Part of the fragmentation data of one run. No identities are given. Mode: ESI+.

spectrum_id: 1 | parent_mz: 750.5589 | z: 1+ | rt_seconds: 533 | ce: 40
#Ion m/z;height
88.1129;100

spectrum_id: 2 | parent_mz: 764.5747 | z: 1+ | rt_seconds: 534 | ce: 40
#Ion m/z;height
60.0817;10
102.1284;100

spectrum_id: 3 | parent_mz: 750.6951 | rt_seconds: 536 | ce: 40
#Ion m/z;height
88.1128;100

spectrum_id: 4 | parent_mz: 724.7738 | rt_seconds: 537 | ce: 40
#Ion m/z;height
55.0551;3
69.0709;4
81.0707;3
88.1128;100
89.1161;10
689.6409;3

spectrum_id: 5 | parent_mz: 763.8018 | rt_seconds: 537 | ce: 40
#Ion m/z;height
59.0614;3
60.0817;9
102.1284;100
268.3005;4

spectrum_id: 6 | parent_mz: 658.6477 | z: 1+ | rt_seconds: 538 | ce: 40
#Ion m/z;height
78.9116;3
89.0605;9
264.2688;3
301.7997;14
423.1583;3
459.2808;6
658.6483;100

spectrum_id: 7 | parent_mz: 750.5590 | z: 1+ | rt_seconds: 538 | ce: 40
#Ion m/z;height
88.1128;100

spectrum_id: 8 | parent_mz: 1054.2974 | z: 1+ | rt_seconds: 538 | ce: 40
#Ion m/z;height
73.0477;76
91.0582;100
149.0454;23
167.0558;52
221.0850;22
225.0432;46
239.0955;51
268.9795;21
285.0102;29
299.0623;100
344.9756;19
355.0709;86
359.0279;34
429.0895;27

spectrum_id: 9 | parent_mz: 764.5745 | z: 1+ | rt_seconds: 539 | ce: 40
#Ion m/z;height
60.0817;10
102.1284;100

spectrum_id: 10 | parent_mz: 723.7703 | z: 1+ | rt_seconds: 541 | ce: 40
#Ion m/z;height
88.1129;100

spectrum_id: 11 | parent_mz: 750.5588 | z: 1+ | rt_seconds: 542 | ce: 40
#Ion m/z;height
88.1128;100

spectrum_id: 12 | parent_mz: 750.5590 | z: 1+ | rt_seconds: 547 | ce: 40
#Ion m/z;height
88.1128;100

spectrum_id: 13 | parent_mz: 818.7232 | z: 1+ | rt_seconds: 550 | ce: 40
#Ion m/z;height
60.0818;58
67.0553;49
81.0704;56
86.0973;71
95.0861;70
184.0743;100
756.3128;45

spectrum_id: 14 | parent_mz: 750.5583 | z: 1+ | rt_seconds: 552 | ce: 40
#Ion m/z;height
88.1128;100

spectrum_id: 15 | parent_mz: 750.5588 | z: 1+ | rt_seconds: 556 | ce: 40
#Ion m/z;height
88.1129;100

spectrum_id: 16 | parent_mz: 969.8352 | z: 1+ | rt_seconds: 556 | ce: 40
#Ion m/z;height
71.0738;3
86.0972;26
98.9847;3
125.0002;19
184.0737;100

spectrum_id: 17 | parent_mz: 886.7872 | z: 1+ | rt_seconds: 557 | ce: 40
#Ion m/z;height
71.0865;4
86.0974;4
88.1129;100
184.0737;16

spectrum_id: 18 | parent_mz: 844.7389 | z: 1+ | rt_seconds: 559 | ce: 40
#Ion m/z;height
67.0550;61
69.0709;83
71.0863;37
79.0551;50
81.0707;100
83.0863;38
93.0706;45
95.0862;63
109.1016;42
121.1016;30
184.0740;95
301.7939;59
547.4641;34
573.4716;32

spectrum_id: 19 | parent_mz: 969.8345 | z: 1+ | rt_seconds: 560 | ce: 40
#Ion m/z;height
71.0738;4
86.0972;28
98.9848;4
125.0002;20
184.0737;100

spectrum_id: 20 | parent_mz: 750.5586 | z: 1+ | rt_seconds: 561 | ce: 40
#Ion m/z;height
88.1129;100

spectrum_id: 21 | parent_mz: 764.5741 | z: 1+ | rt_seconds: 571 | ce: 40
#Ion m/z;height
60.0817;8
102.1283;100

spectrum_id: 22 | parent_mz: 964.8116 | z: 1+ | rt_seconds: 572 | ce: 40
#Ion m/z;height
85.1020;24
88.1128;4
102.1283;100

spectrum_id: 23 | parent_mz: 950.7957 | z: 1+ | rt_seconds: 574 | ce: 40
#Ion m/z;height
71.0864;5
88.1128;100

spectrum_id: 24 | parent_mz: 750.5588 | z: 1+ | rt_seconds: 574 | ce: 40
#Ion m/z;height
88.1129;100

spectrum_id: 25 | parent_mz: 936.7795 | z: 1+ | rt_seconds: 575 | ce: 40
#Ion m/z;height
74.0973;100
88.1128;9

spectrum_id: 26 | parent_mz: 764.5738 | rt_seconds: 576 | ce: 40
#Ion m/z;height
60.0817;9
102.1283;100

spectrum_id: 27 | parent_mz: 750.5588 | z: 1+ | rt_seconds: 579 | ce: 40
#Ion m/z;height
88.1128;100

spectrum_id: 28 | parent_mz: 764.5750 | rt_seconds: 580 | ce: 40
#Ion m/z;height
60.0817;9
102.1284;100

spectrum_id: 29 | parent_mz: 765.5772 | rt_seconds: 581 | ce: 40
#Ion m/z;height
60.0817;10
102.1284;100
103.1317;13

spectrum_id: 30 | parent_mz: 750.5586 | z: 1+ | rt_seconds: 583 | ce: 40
#Ion m/z;height
88.1128;100

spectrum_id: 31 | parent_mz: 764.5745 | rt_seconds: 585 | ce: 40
#Ion m/z;height
60.0817;8
102.1284;100

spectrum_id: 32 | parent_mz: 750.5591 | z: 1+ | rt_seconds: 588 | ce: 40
#Ion m/z;height
88.1129;100

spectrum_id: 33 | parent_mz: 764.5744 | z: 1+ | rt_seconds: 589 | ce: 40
#Ion m/z;height
60.0817;8
102.1284;100

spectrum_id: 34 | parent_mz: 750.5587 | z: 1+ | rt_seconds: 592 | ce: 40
#Ion m/z;height
88.1129;100

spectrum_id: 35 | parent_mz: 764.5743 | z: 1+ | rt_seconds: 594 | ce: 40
#Ion m/z;height
60.0817;9
102.1284;100

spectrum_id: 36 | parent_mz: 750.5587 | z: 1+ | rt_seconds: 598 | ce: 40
#Ion m/z;height
88.1129;100

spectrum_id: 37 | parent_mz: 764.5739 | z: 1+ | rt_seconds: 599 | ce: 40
#Ion m/z;height
60.0817;9
102.1284;100

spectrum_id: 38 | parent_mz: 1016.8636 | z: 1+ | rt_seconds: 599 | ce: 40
#Ion m/z;height
88.1128;100

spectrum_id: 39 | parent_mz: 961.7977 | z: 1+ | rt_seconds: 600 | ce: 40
#Ion m/z;height
67.0553;69
69.0710;43
79.0553;59
81.0707;100
88.1131;62
91.0548;75
93.0706;61
95.0866;49
102.1284;70
103.0555;28
121.9553;32
403.0058;39
419.7711;32

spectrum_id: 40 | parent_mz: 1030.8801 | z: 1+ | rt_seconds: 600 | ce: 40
#Ion m/z;height
85.1020;13
102.1283;100

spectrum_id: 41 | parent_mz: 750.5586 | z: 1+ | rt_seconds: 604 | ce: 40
#Ion m/z;height
88.1129;100

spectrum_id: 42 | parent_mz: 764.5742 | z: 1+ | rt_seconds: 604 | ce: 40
#Ion m/z;height
60.0817;8
102.1284;100

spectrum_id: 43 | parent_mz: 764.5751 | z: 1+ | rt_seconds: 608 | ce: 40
#Ion m/z;height
60.0817;9
102.1284;100

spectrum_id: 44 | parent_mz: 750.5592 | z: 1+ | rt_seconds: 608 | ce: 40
#Ion m/z;height
88.1128;100

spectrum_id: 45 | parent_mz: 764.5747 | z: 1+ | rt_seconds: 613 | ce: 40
#Ion m/z;height
60.0817;8
102.1284;100

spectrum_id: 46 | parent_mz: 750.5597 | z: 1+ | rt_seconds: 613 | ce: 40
#Ion m/z;height
88.1129;100

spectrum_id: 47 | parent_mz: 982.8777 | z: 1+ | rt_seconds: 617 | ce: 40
#Ion m/z;height
85.1020;9
102.1283;100

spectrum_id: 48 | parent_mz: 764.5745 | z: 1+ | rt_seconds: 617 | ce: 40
#Ion m/z;height
60.0817;9
102.1284;100

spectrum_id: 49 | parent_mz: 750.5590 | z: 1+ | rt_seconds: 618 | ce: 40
#Ion m/z;height
88.1129;100

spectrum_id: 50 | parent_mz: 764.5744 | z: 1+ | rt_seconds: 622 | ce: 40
#Ion m/z;height
60.0817;9
102.1284;100

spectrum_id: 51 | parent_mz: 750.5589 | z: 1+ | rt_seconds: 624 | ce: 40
#Ion m/z;height
88.1128;100

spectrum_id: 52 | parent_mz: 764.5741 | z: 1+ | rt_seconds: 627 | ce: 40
#Ion m/z;height
60.0817;9
102.1284;100

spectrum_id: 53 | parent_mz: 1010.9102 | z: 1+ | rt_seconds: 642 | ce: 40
#Ion m/z;height
85.1020;9
102.1283;100

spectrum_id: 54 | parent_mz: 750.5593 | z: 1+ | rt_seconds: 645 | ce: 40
#Ion m/z;height
88.1128;100

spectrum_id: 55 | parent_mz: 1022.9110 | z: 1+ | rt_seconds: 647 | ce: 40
#Ion m/z;height
88.1128;100
102.1284;6

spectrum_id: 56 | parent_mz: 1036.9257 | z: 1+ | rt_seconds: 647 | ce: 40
#Ion m/z;height
85.1019;9
102.1283;100

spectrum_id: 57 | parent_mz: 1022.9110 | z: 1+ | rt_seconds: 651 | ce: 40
#Ion m/z;height
88.1128;100

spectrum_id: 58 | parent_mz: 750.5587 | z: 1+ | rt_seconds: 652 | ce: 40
#Ion m/z;height
88.1128;100

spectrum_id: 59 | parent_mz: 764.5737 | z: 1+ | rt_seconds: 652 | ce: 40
#Ion m/z;height
60.0817;10
102.1284;100

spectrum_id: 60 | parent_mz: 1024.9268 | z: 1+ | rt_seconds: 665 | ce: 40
#Ion m/z;height
88.1128;100

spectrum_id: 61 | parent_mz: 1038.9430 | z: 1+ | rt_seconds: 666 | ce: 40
#Ion m/z;height
85.1020;10
102.1284;100

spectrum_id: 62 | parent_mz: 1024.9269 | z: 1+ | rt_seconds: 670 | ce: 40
#Ion m/z;height
88.1128;100

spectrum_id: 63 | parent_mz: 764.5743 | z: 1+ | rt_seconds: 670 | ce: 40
#Ion m/z;height
60.0817;10
102.1284;100

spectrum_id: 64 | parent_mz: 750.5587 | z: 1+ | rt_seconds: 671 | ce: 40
#Ion m/z;height
88.1128;100

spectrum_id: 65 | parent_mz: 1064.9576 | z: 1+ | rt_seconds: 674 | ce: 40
#Ion m/z;height
85.1020;12
102.1284;100

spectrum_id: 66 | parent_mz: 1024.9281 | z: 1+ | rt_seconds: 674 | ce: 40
#Ion m/z;height
74.0973;3
88.1129;100
301.7987;3

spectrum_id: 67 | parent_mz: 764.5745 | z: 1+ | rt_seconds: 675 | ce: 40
#Ion m/z;height
60.0817;8
102.1284;100

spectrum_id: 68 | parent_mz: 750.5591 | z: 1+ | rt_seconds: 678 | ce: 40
#Ion m/z;height
88.1129;100

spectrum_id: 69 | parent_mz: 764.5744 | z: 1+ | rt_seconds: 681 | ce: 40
#Ion m/z;height
60.0817;9
102.1283;100

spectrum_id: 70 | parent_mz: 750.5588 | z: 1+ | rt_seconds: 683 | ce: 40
#Ion m/z;height
88.1128;100

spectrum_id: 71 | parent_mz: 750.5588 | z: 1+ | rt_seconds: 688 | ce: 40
#Ion m/z;height
88.1128;100

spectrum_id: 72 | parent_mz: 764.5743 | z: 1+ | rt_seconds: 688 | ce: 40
#Ion m/z;height
60.0817;9
102.1284;100

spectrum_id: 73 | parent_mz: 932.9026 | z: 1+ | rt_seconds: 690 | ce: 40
#Ion m/z;height
67.0551;4
71.0864;4
81.0707;4
88.1129;100
95.0863;4

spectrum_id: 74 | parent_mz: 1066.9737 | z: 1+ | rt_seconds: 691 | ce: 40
#Ion m/z;height
74.0973;3
85.1020;13
88.1129;5
102.1284;100

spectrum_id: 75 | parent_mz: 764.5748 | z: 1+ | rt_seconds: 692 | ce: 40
#Ion m/z;height
60.0817;9
102.1284;100

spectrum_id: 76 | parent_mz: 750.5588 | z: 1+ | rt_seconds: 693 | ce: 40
#Ion m/z;height
88.1129;100

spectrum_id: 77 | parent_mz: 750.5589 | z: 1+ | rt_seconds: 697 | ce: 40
#Ion m/z;height
88.1129;100

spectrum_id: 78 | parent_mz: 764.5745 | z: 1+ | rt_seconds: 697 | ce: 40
#Ion m/z;height
60.0817;8
102.1284;100

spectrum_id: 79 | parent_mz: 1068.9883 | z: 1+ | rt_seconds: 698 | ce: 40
#Ion m/z;height
85.1020;11
102.1284;100

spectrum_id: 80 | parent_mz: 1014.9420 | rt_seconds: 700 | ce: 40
#Ion m/z;height
74.0973;100
88.1128;4

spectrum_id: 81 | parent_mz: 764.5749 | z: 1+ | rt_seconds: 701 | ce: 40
#Ion m/z;height
60.0817;9
102.1284;100

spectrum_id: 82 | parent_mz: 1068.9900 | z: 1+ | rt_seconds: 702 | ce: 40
#Ion m/z;height
85.1020;11
102.1284;100

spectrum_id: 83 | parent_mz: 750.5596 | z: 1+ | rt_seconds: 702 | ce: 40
#Ion m/z;height
88.1129;100

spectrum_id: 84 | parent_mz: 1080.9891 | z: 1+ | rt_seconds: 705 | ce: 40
#Ion m/z;height
88.1129;100
102.1285;4

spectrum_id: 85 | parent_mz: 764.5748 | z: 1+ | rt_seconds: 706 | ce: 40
#Ion m/z;height
60.0817;9
102.1284;100

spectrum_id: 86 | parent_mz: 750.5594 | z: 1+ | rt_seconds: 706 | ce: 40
#Ion m/z;height
88.1129;100

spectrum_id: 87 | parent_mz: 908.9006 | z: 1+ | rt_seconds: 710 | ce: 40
#Ion m/z;height
71.0864;3
88.1129;100

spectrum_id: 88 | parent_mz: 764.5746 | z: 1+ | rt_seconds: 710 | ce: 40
#Ion m/z;height
60.0817;9
102.1284;100

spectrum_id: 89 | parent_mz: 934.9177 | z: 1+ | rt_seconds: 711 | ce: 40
#Ion m/z;height
71.0864;3
88.1129;100

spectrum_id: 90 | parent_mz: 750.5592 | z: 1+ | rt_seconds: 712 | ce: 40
#Ion m/z;height
88.1128;100

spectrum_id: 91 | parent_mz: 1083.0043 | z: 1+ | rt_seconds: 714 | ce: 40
#Ion m/z;height
88.1129;100
102.1284;14

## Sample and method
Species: Homo sapiens; Rickettsia parkeri
MS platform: Thermo Q Exactive HF hybrid Orbitrap
Strain: A549
Treatment: Rickettsia parkeri infection
Time: 4 days
Material: A549 cells
Title: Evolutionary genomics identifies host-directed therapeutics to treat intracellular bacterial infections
